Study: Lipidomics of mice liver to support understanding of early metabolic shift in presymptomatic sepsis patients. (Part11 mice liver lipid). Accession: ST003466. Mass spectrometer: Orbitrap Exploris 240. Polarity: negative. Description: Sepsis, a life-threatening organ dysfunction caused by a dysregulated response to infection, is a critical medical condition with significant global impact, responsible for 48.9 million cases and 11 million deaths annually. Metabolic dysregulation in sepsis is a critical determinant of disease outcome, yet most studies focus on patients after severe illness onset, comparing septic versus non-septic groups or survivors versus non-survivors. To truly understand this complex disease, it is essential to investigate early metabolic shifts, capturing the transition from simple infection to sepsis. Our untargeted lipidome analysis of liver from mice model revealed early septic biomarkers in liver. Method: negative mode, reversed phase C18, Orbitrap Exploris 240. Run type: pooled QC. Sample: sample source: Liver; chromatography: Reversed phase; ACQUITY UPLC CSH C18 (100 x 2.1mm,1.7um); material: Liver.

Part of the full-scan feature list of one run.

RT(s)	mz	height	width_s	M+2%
569	1009.124	5.9e5	13	-
569	862.534	4.1e5	15	45
569	1132.479	2.4e5	15	-
569	919.558	2.3e5	11	-
569	889.545	3.0e5	12	-
569	956.523	2.6e5	14	-
569	1005.220	2.5e5	8	-
569	890.252	2.4e5	10	41
569	1014.193	1.8e5	11	-
569	773.113	1.7e5	9	-
569	1065.495	1.7e5	14	-
570	890.198	1.2e6	9	-
570	891.190	9.5e5	15	-
570	980.134	6.9e5	12	-
570	667.141	2.2e5	10	53
570	1044.173	1.8e5	8	-
570	921.150	1.6e6	10	77
570	889.198	1.3e6	12	-
570	822.154	1.2e6	11	12
570	1007.125	1.1e6	12	-
570	933.215	1.0e6	11	90
570	863.163	9.8e5	10	73
570	982.131	9.3e5	12	-
570	984.132	3.5e5	12	-
570	975.264	3.2e5	11	52
570	992.495	2.2e5	16	-
570	975.198	2.2e5	9	-
570	940.490	1.8e5	12	-
570	201.071	1.7e5	8	-
571	875.145	1.0e6	12	75
571	1038.120	3.3e5	13	-
571	849.111	2.9e5	9	78
571	963.117	2.3e5	11	-
571	389.076	1.8e5	9	-
571	1007.214	1.8e5	9	-
572	1006.221	1.8e5	12	-
573	981.162	3.7e5	5	-
573	310.931	1.8e5	10	-
573	1006.124	1.2e6	12	-
573	972.106	9.3e5	9	47
